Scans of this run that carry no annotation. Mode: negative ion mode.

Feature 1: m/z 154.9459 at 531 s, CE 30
72.991 <11>
73.028 <2>
132.833 <1>
154.946 <100>

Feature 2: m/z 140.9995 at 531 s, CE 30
77.094 <66>
77.904 <68>
80.020 <70>
81.990 <73>
84.028 <68>
84.978 <71>
90.068 <78>
92.970 <100>
105.044 <86>
117.836 <67>
121.080 <70>
132.874 <88>

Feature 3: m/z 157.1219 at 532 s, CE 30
75.007 <23>
89.023 <5>
93.052 <4>
96.975 <3>
98.938 <19>
113.095 <4>
113.925 <80>
113.990 <2>
157.122 <100>

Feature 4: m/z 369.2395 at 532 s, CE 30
81.002 <94>
127.954 <97>
236.889 <84>
318.699 <100>

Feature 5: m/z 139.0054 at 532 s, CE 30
71.911 <4>
85.109 <4>
93.862 <5>
96.958 <100>
139.005 <30>

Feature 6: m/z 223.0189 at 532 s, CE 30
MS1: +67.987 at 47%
99.005 <5>
141.015 <100>

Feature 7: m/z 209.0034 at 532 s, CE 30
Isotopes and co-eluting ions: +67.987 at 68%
75.062 <3>
76.968 <4>
84.989 <4>
127.000 <100>
141.016 <25>
142.053 <3>
166.983 <4>
191.055 <7>
201.181 <8>

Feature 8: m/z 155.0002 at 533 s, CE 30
72.992 <100>
73.028 <13>
80.674 <9>
116.514 <9>

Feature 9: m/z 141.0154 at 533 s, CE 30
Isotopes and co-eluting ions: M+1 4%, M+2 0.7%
80.858 <100>
88.843 <100>

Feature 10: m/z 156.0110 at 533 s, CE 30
78.972 <1>
79.979 <4>
92.049 <48>
156.011 <100>

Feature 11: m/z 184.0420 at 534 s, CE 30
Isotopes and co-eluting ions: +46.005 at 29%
76.968 <7>
94.979 <4>
164.016 <1>
166.032 <10>
166.086 <1>
182.027 <1>
184.042 <100>

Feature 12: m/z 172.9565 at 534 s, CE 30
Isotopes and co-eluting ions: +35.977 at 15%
76.968 <2>
154.946 <100>
172.956 <20>

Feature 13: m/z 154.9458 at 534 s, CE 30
72.991 <13>
73.028 <1>
94.979 <1>
107.850 <1>
154.946 <100>

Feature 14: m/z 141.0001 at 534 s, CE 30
111.355 <100>
123.197 <89>

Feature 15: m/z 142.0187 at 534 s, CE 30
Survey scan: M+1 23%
104.326 <100>
107.329 <100>

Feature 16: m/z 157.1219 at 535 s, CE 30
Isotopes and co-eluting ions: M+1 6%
75.007 <23>
89.023 <9>
93.053 <9>
98.938 <18>
113.096 <5>
113.925 <75>
114.933 <3>
157.122 <100>

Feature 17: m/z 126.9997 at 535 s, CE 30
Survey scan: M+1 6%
73.884 <100>
95.151 <89>
111.838 <100>

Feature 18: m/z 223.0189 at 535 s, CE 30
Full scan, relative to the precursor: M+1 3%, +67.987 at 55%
99.005 <4>
141.015 <100>
141.052 <4>

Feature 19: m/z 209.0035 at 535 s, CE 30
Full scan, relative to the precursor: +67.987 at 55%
76.968 <5>
84.989 <4>
127.000 <100>
127.036 <4>
141.016 <18>
163.962 <3>
166.982 <6>
172.956 <4>

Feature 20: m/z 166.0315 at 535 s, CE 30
76.969 <100>
98.865 <94>
151.107 <95>

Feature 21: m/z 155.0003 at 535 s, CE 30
72.992 <100>
73.028 <11>
76.005 <9>
94.979 <10>
113.058 <12>

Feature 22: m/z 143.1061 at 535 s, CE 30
70.007 <16>
112.799 <16>
143.106 <100>

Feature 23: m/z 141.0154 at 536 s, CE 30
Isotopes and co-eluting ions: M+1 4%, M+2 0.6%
96.767 <100>
112.253 <96>

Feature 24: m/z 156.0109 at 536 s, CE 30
78.972 <3>
79.980 <4>
92.049 <49>
156.011 <100>

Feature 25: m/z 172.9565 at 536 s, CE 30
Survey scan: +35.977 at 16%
76.968 <2>
154.946 <100>
172.957 <18>

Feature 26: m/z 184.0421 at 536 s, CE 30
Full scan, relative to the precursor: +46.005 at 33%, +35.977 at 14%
76.968 <6>
94.979 <2>
166.031 <9>
166.086 <1>
182.027 <4>
184.042 <100>

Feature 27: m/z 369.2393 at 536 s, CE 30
152.122 <84>
196.793 <78>
257.016 <82>
301.822 <100>

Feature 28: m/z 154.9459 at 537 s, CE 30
72.991 <16>
73.027 <1>
129.597 <1>
154.946 <100>

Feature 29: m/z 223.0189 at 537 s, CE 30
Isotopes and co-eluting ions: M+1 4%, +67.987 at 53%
99.005 <4>
141.015 <100>
141.051 <4>

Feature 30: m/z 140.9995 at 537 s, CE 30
75.968 <100>
78.458 <95>

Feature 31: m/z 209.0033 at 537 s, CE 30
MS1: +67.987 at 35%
76.968 <6>
94.979 <4>
121.028 <4>
127.000 <100>
127.036 <5>
141.016 <17>
145.905 <4>
166.982 <5>
191.055 <6>

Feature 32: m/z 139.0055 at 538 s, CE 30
78.095 <3>
96.959 <100>
97.110 <4>
109.901 <4>
139.005 <32>

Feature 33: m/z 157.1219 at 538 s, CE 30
75.007 <23>
89.023 <3>
93.053 <5>
98.938 <22>
113.096 <5>
113.925 <78>
114.932 <3>
157.122 <100>

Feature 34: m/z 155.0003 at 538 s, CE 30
72.992 <100>
73.028 <7>
94.755 <9>

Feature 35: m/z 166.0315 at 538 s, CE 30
74.095 <100>
138.054 <100>

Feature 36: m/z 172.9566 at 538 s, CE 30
154.946 <100>
172.956 <21>

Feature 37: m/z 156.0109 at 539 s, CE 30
78.972 <2>
79.980 <4>
92.049 <46>
156.011 <100>

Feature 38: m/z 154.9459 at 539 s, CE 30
72.991 <13>
147.537 <1>
154.946 <100>

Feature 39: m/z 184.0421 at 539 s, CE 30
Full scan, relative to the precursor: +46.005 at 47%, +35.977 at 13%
76.969 <5>
94.979 <4>
112.905 <1>
120.073 <1>
166.031 <12>
166.086 <1>
182.026 <2>
184.042 <100>

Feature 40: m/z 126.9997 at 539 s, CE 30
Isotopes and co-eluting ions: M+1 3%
95.853 <99>
96.124 <99>
100.032 <100>
107.433 <98>

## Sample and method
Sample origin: Homo sapiens
MS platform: Thermo Q Exactive Plus Orbitrap
Preparation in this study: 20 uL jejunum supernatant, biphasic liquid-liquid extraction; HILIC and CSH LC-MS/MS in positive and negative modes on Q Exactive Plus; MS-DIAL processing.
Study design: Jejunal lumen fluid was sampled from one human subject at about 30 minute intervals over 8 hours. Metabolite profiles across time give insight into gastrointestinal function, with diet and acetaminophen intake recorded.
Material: jejunum lumen supernatant
Time: time point 15
Method: CSH, negative mode
This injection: factor: Time point 15
Data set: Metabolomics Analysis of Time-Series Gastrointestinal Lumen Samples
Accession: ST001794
